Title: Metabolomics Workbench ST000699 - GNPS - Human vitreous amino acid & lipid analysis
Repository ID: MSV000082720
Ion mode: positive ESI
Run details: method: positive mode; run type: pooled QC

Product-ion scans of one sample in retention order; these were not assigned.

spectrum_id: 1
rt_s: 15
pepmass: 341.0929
masses: [98.9704, 130.9273, 152.0560, 154.9208, 158.9867, 165.0608, 167.0716, 172.9337, 214.9425, 228.0815, 229.0273, 247.0330, 254.9321, 258.9453, 265.0479, 280.9234, 296.9397, 322.9784]
heights: [24, 17, 33, 13, 27, 18, 9, 14, 80, 16, 29, 23, 11, 21, 9, 9, 100, 35]

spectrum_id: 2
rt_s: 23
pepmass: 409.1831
masses: [112.8951, 114.8923, 136.9391, 138.9398, 210.8748, 212.8684, 234.9166, 252.8557, 268.8300, 276.8995, 308.8486, 310.8475, 327.0637, 409.1825]
heights: [12, 9, 3, 1, 1, 4, 1, 1, 5, 2, 2, 17, 1, 100]

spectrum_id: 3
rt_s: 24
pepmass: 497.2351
masses: [136.9394, 218.9420, 234.9162, 300.9464, 316.9194, 332.8943, 398.9213, 414.8966, 497.2339]
heights: [39, 26, 17, 12, 40, 6, 14, 3, 100]

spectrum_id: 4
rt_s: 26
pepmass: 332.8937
masses: [136.9405, 234.9180, 332.8959]
heights: [100, 68, 18]

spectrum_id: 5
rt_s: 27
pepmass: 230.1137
masses: [67.0535, 93.0720, 111.0828, 121.1030, 131.0885, 137.1012, 153.0913, 177.1263, 195.1031, 195.1400, 195.1572, 212.1664, 213.1500, 230.1143]
heights: [7, 2, 5, 12, 3, 6, 1, 6, 6, 20, 5, 5, 22, 100]

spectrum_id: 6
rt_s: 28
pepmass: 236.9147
masses: [98.9732, 136.9390, 138.9373, 176.8748, 192.0741, 193.0860, 194.0959, 236.9135]
heights: [8, 46, 100, 12, 5, 5, 11, 18]

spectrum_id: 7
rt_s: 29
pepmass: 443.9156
masses: [271.9854, 279.9550, 383.9743, 405.9585, 443.9129]
heights: [4, 4, 100, 12, 72]

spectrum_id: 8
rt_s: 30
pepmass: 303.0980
masses: [94.9307, 136.9433, 138.9390, 199.0243, 204.9221, 218.9503, 220.9369, 221.0353, 257.0749, 258.9361, 267.1257, 268.1948, 285.0515, 286.1785, 286.2061, 303.0996]
heights: [3, 16, 14, 3, 1, 3, 18, 4, 3, 5, 3, 3, 3, 4, 6, 100]

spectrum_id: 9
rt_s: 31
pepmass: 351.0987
masses: [136.9301, 209.0735, 217.0270, 235.1095, 252.9197, 261.0240, 268.9962, 269.0842, 283.0605, 351.1007]
heights: [3, 5, 3, 5, 4, 3, 7, 7, 4, 100]

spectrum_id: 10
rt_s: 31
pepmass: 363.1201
masses: [258.0295, 284.0229, 302.0244, 346.0182, 363.1230]
heights: [5, 9, 19, 100, 35]

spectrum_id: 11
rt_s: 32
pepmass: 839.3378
masses: [425.1363, 453.1681, 839.3410]
heights: [52, 100, 14]

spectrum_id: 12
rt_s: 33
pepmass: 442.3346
masses: [59.0518, 117.0928, 119.0849, 133.0889, 175.1350, 291.2184, 327.2856, 405.9676, 425.3089, 442.3358]
heights: [7, 14, 6, 5, 36, 6, 6, 20, 100, 100]

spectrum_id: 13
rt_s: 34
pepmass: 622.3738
masses: [105.0671, 119.0861, 121.0637, 208.1380, 208.1706, 219.1754, 337.1052, 387.1702, 404.2079, 409.1591, 415.1981, 426.1584, 432.2469, 437.1925, 453.1529, 453.1724, 622.3657]
heights: [5, 13, 5, 9, 5, 100, 12, 20, 13, 6, 18, 13, 28, 7, 22, 17, 64]

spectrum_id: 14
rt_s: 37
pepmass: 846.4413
masses: [119.0859, 135.0805, 281.1386, 415.2104, 432.2372, 846.4397]
heights: [13, 5, 10, 100, 40, 14]

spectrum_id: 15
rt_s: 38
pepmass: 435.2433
masses: [119.0851, 120.0888, 121.0917, 135.0802, 136.0836, 417.2137, 418.2192, 435.2456]
heights: [27, 22, 7, 10, 9, 5, 100, 14]

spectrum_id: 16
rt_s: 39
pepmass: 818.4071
masses: [119.0853, 281.1364, 387.1855, 404.2058, 415.2110, 432.2368, 818.4157]
heights: [11, 5, 19, 9, 100, 50, 20]

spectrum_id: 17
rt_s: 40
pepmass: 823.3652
masses: [409.1605, 437.1919, 453.1672, 823.3707]
heights: [10, 100, 11, 33]

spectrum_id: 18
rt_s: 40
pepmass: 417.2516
masses: [119.0857, 120.0892, 121.0931, 135.0800, 136.0841]
heights: [100, 67, 17, 7, 5]

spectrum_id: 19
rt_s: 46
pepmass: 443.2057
masses: [119.0866, 249.1082, 263.0005, 263.1241, 280.9575, 338.9899, 339.0044, 360.9567]
heights: [100, 4, 4, 4, 4, 4, 5, 10]

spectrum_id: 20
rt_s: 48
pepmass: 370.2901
masses: [83.0506, 85.0293, 144.1004, 175.0158, 191.1835, 209.1878, 311.2202, 312.1606, 313.1209, 314.1227, 317.2447, 353.1769, 353.2745, 370.2940]
heights: [2, 11, 1, 2, 1, 2, 5, 1, 8, 26, 3, 4, 3, 100]

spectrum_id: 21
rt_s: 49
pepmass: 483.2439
masses: [69.0465, 119.0852, 135.0821, 378.9606, 394.3274, 402.3553, 412.3343, 415.2118, 415.2315, 422.9661, 430.3268, 430.3494, 438.1056, 448.3416, 465.3432, 465.3651, 466.3676, 483.2496]
heights: [64, 32, 6, 5, 4, 4, 9, 44, 11, 5, 12, 3, 5, 5, 8, 4, 17, 100]

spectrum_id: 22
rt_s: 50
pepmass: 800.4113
masses: [119.0856, 281.1385, 313.1198, 369.1829, 386.2083, 415.2113, 432.2376, 800.4124]
heights: [9, 6, 11, 54, 28, 100, 25, 17]

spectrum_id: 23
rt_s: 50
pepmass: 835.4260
masses: [421.2189, 437.1924, 835.4179]
heights: [100, 17, 51]

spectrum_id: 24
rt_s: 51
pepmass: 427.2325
masses: [59.0634, 344.9834, 409.3329, 410.3188, 427.2372]
heights: [33, 4, 2, 2, 100]

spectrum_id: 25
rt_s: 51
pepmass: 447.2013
masses: [119.0860, 120.0901, 133.1030, 134.1033, 135.0829, 136.0861, 143.0821, 149.0965, 165.0320, 241.0699, 297.1244, 353.1894, 365.1349, 391.1468, 416.2217, 429.2271, 430.2288, 447.2054]
heights: [14, 7, 7, 2, 5, 3, 3, 3, 11, 4, 6, 19, 4, 9, 9, 2, 43, 100]

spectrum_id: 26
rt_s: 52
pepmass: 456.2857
masses: [59.0632, 88.0773, 88.1129, 156.1402, 187.1591, 279.2324, 289.2190, 321.2433, 327.1935, 337.2114, 361.3196, 375.3284, 385.3134, 393.3316, 403.3220, 421.3322, 439.3394, 456.2857]
heights: [33, 3, 73, 6, 3, 10, 4, 7, 8, 3, 5, 10, 19, 12, 38, 32, 50, 100]

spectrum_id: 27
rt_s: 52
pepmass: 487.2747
masses: [59.0634, 73.0783, 88.1149, 119.0843, 343.1425, 370.3233, 382.9498, 405.1646, 416.2276, 426.9961, 427.1288, 427.2079, 434.3343, 445.2215, 469.3257, 470.2481, 487.2784]
heights: [23, 1, 7, 5, 1, 2, 2, 2, 1, 2, 3, 8, 2, 1, 4, 3, 100]

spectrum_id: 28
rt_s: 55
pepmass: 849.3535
masses: [416.2125, 417.2187, 435.1559, 437.1897, 453.1637]
heights: [6, 5, 100, 17, 9]

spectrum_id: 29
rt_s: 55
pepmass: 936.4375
masses: [119.0878, 281.1350, 393.0687, 415.2109, 432.2348, 437.1880, 438.1963, 449.1469, 505.2159, 521.3811, 522.2433, 936.4437]
heights: [11, 13, 4, 100, 32, 20, 18, 50, 11, 5, 43, 34]

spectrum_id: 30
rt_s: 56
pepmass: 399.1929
masses: [83.0526, 119.0866, 175.0153, 227.0438, 235.1470, 256.9628, 283.1167, 287.0679, 299.1601, 338.9687, 343.1292, 343.1684, 356.9759, 399.1942]
heights: [4, 20, 5, 13, 8, 20, 6, 22, 5, 44, 100, 5, 14, 82]

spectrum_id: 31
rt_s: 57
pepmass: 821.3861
masses: [407.1825, 423.1590, 437.1924, 453.1670, 479.2435, 821.3880]
heights: [83, 10, 100, 25, 18, 57]

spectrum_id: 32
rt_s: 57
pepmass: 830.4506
masses: [119.0861, 235.1453, 281.1322, 327.2483, 343.1375, 343.1603, 397.1971, 398.1932, 398.2081, 399.2018, 414.2292, 415.2094, 415.2379, 416.2211, 416.2437, 432.2397]
heights: [17, 4, 8, 5, 8, 9, 6, 9, 4, 82, 13, 100, 6, 42, 20, 43]

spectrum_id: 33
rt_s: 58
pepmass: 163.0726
masses: [51.0284, 53.0417, 77.0396, 105.0341, 105.0757, 145.0053, 163.0757]
heights: [5, 9, 67, 100, 10, 6, 100]

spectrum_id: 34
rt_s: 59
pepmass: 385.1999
masses: [105.0715, 133.0649, 251.1245]
heights: [6, 100, 43]

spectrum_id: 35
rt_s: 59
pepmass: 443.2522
masses: [59.0627, 119.0860, 389.3449, 389.3763, 407.3543, 443.2536]
heights: [53, 7, 11, 3, 7, 100]

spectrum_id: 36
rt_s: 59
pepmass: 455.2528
masses: [59.0630, 337.1972, 453.7108, 455.2516]
heights: [30, 2, 2, 100]

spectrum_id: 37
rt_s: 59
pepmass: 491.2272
masses: [58.8917, 59.0633, 104.1086, 146.9915, 147.9818, 286.2479, 330.2675, 388.2021, 413.3323, 431.2258, 432.2023, 432.2256, 473.3650, 491.2274]
heights: [2, 21, 6, 3, 2, 2, 2, 4, 3, 14, 1, 19, 3, 100]

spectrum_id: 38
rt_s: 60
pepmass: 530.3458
masses: [59.0625, 88.1146, 132.1380, 327.2671, 341.2298, 341.2669, 341.2947, 355.2825, 369.2743, 369.2991, 410.1707, 417.0810, 431.3958, 474.1374, 474.1571, 477.3899, 495.4130, 513.2487]
heights: [9, 37, 9, 9, 20, 23, 6, 42, 22, 14, 17, 10, 7, 40, 100, 14, 36, 7]

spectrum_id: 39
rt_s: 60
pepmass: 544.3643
masses: [88.1129, 127.1118, 155.1418, 184.0744, 185.0756, 327.2524, 355.2828, 383.3144]
heights: [26, 6, 6, 10, 4, 12, 100, 68]

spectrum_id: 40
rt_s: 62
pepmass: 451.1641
masses: [119.0844, 120.0901, 153.0680, 165.0323, 175.0137, 300.1087, 331.1292, 339.0383, 377.0912, 377.1065, 387.1863, 391.1607, 395.1073, 398.3275, 433.1500, 433.1788, 434.1816, 451.1618]
heights: [20, 9, 4, 12, 12, 7, 31, 10, 14, 4, 7, 17, 58, 5, 13, 9, 37, 100]

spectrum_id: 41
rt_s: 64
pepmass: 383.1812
masses: [59.0599, 119.0850, 130.9294, 133.0640, 154.9384, 158.9973, 172.9762, 231.1046, 233.1167, 242.9843, 249.1109, 256.9673, 275.0119, 301.1444, 322.9960, 338.9955, 340.9999, 341.1146]
heights: [12, 16, 13, 56, 19, 14, 10, 46, 40, 12, 6, 24, 19, 6, 100, 21, 14, 28]

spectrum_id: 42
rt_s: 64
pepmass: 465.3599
masses: [133.0620, 145.1079, 159.1133, 187.1117, 323.2363, 337.1795, 337.1912, 339.0078, 347.1441, 397.1921, 401.3292, 405.0117, 405.1691, 405.2339, 429.3440, 447.3404, 447.3690, 465.3631]
heights: [15, 12, 18, 15, 6, 13, 9, 9, 6, 16, 23, 10, 89, 8, 46, 29, 24, 100]

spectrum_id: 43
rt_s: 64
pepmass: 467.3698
masses: [161.1292, 220.7477, 317.2556, 319.2573, 343.2580, 347.1573, 391.1160, 394.0831, 403.3519, 407.1620, 413.3347, 431.3521, 449.3690, 467.3690]
heights: [2, 5, 13, 6, 7, 13, 11, 4, 4, 21, 34, 55, 53, 100]

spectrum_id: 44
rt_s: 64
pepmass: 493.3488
masses: [59.0597, 59.0654, 184.0733, 251.0493, 327.2565, 337.2262, 349.2346, 363.1823, 364.1663, 431.2974, 457.3625, 475.3690, 476.3084, 493.3525]
heights: [1, 1, 8, 3, 15, 4, 3, 7, 6, 3, 4, 4, 10, 100]

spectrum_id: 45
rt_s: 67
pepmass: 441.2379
masses: [57.0731, 59.0624, 89.0608, 89.1147, 119.0877, 133.0788, 180.9803, 181.9864, 283.1684, 284.1906, 312.1219, 335.1366, 363.3296, 380.9571, 405.3462, 423.3252, 424.3330, 441.2335]
heights: [3, 25, 9, 4, 20, 3, 20, 2, 4, 8, 2, 6, 4, 16, 34, 16, 27, 100]

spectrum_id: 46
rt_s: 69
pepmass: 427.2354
masses: [59.0627, 119.0885, 262.9788, 344.9832, 367.2164, 427.2369]
heights: [45, 6, 11, 11, 9, 100]

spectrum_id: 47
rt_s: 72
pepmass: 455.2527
masses: [59.0630, 455.2529]
heights: [100, 77]

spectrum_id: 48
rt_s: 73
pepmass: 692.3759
masses: [149.0232, 205.0847, 207.1006, 279.1597, 296.1785, 397.1979, 414.2190, 465.2303, 485.1920, 504.3092, 542.3164, 632.2329, 660.8380, 692.3665]
heights: [26, 24, 5, 100, 10, 80, 12, 5, 11, 8, 13, 7, 6, 5]

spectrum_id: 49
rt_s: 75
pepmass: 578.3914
masses: [184.0726, 502.3297, 520.3386, 578.3893]
heights: [19, 5, 100, 10]

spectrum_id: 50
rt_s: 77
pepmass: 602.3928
masses: [184.0726, 526.3282, 544.3389, 602.3912]
heights: [11, 6, 100, 9]

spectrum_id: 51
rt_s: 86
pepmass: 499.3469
masses: [86.0979, 124.9982, 184.0725, 185.0750, 186.0767, 187.0786, 313.2784, 327.2030, 328.1965, 481.3304, 482.3624, 482.3828, 497.7406, 499.3491]
heights: [2, 2, 34, 20, 26, 7, 1, 2, 2, 4, 2, 2, 3, 100]

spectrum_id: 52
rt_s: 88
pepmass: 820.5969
masses: [89.0599, 133.0858, 177.1116, 459.2464, 518.3200, 542.3206, 635.3829, 803.5694, 820.5983]
heights: [1, 2, 1, 2, 20, 5, 11, 2, 100]

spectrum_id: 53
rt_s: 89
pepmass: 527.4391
masses: [59.0628, 104.1061, 162.9466, 163.1158, 184.0731, 219.1721, 328.2071, 425.1465, 426.1587, 467.1582, 468.2703, 474.3466, 494.3288, 496.3355, 497.7804, 510.3201, 510.3831, 527.4418]
heights: [37, 31, 9, 10, 62, 25, 9, 17, 16, 11, 37, 9, 22, 16, 13, 70, 11, 100]

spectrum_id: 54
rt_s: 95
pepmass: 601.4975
masses: [89.0598, 133.0856, 134.0911, 177.1115, 178.1144, 222.1415, 265.1609, 327.2058, 371.2205, 415.2548, 416.2568, 438.2083, 460.2487, 519.3253, 584.4448, 599.5459]
heights: [20, 36, 6, 20, 6, 4, 5, 5, 7, 84, 100, 9, 15, 34, 24, 5]

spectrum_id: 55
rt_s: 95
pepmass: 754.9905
masses: [104.1069, 184.0734, 459.2482, 478.3280, 496.3379, 518.3204, 754.9931]
heights: [5, 7, 19, 6, 77, 100, 31]

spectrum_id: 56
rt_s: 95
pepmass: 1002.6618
masses: [496.3381, 518.3199, 991.6705, 1002.6596]
heights: [13, 6, 45, 100]

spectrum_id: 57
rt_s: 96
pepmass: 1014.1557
masses: [459.2466, 518.3204, 519.3251, 1014.1542]
heights: [34, 100, 12, 37]

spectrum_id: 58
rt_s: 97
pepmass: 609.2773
masses: [104.1066, 184.0737, 195.9329, 297.0180, 416.1543, 434.1654, 446.1709, 478.3289, 490.1891, 493.2335, 496.3384, 497.3409, 511.2450, 522.3524, 532.1993, 549.2635, 591.2729, 609.2817]
heights: [14, 2, 1, 3, 5, 4, 3, 13, 3, 23, 4, 2, 1, 5, 1, 25, 2, 100]

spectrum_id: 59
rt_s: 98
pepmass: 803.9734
masses: [104.1060, 459.2509, 518.3217, 519.3255, 773.9714, 803.9805]
heights: [19, 25, 83, 4, 100, 54]

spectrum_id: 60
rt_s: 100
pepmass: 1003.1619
masses: [104.1066, 184.0667, 459.2526, 496.3411, 497.3464, 510.3529, 518.3135, 518.3293, 519.3170, 522.3535, 534.3109, 544.3466, 599.4438, 991.6839, 992.6714, 1003.1627]
heights: [1, 1, 2, 7, 3, 1, 2, 3, 1, 2, 1, 1, 1, 13, 11, 100]

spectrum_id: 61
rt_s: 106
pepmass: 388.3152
masses: [59.0626, 129.0526, 371.2278, 371.2791, 371.3121, 388.3205]
heights: [100, 5, 19, 4, 6, 58]

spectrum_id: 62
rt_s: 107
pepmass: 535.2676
masses: [59.0620, 104.1081, 162.9480, 184.0775, 229.0034, 256.9610, 293.0087, 293.1790, 327.2974, 339.2338, 414.9465, 432.9771, 476.2290, 476.2757, 482.3799, 518.2198, 524.3663, 535.2708]
heights: [24, 4, 2, 3, 3, 5, 3, 2, 2, 2, 19, 8, 5, 2, 3, 3, 3, 100]

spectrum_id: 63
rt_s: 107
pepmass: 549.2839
masses: [59.0630, 86.0968, 104.1059, 166.0715, 183.0425, 184.0713, 185.0740, 435.1780, 489.2734, 490.2381, 493.2352, 504.3412, 549.2832]
heights: [17, 1, 2, 2, 1, 9, 1, 2, 3, 6, 2, 6, 100]

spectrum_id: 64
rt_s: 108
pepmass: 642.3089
masses: [104.1055, 262.0741, 262.0919, 378.0594, 459.3240, 479.1986, 485.2741, 539.1845, 539.2126, 544.3349, 560.3124, 582.2939, 582.3212, 584.2624, 601.1444, 601.1741, 640.2363, 642.3035]
heights: [3, 4, 6, 3, 7, 3, 4, 14, 29, 30, 25, 4, 9, 2, 38, 10, 4, 100]

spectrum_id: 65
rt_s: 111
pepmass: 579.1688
masses: [59.0658, 83.0537, 117.0106, 147.1193, 279.1110, 335.1717, 355.2131, 433.1538, 458.1975, 459.2172, 491.2459, 496.9430, 519.1728, 519.2635, 519.3005, 544.2355, 549.1617, 579.1658]
heights: [9, 3, 9, 3, 12, 7, 9, 5, 14, 4, 2, 5, 13, 4, 3, 3, 36, 100]

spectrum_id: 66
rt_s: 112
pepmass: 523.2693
masses: [59.0629, 86.0974, 104.1072, 105.1105, 124.9992, 184.0728, 185.0756, 340.2917, 505.3471, 523.2703]
heights: [5, 4, 23, 5, 6, 100, 26, 5, 44, 11]

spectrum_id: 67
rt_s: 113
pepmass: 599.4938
masses: [319.1945, 337.2048]
heights: [100, 20]

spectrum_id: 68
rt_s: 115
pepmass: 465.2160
masses: [119.0850, 145.1022, 149.0504, 197.0702, 211.0473, 220.1263, 223.1470, 225.0686, 235.1472, 236.1592, 237.1612, 237.1744, 259.0134, 281.1085, 299.1168, 313.1384, 331.1449, 465.2186]
heights: [10, 5, 5, 12, 4, 33, 14, 8, 100, 5, 22, 4, 9, 13, 8, 16, 68, 14]

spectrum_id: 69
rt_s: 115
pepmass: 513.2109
masses: [457.1515, 513.2149]
heights: [100, 30]

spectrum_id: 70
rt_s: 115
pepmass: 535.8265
masses: [86.0997, 104.1064, 105.1049, 119.0820, 162.9452, 255.1560, 321.2072, 445.2021, 475.2679, 476.2767, 476.4840, 492.2972, 492.3395, 504.3416, 505.7865, 506.2964, 518.2633, 535.8283]
heights: [3, 18, 6, 3, 8, 12, 3, 4, 4, 23, 4, 7, 6, 9, 6, 8, 13, 100]

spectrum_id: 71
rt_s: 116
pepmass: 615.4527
masses: [89.0601, 133.0848, 134.0887, 177.1111, 178.1145, 221.1372, 327.2019, 371.2285, 372.2315, 415.2526, 416.2566, 598.4604]
heights: [17, 40, 9, 18, 5, 6, 7, 4, 5, 82, 100, 24]

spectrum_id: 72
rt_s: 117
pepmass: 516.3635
masses: [104.1069, 127.1107, 327.2516, 355.2830, 413.2613, 457.2870, 516.3622]
heights: [5, 7, 60, 100, 4, 52, 92]

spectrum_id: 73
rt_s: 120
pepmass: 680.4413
masses: [104.1064, 184.0737, 262.0827, 529.3206, 532.3268, 532.3441, 533.3416, 540.3163, 560.1862, 560.2999, 620.1808, 620.3168, 620.3351, 621.4247, 650.2394, 663.3964, 663.4543, 680.4419]
heights: [11, 8, 9, 5, 8, 12, 4, 76, 5, 4, 4, 21, 15, 17, 4, 4, 9, 100]

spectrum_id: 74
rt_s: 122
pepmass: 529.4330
masses: [59.0621, 89.0599, 104.1048, 133.0856, 134.0892, 135.0911, 177.1103, 328.2009, 329.2058, 330.2112, 470.2619, 470.2815, 473.1179, 473.1471, 492.3513, 499.7951, 512.4000, 529.4368]
heights: [9, 4, 6, 4, 3, 3, 3, 12, 22, 14, 7, 6, 9, 4, 4, 2, 7, 100]
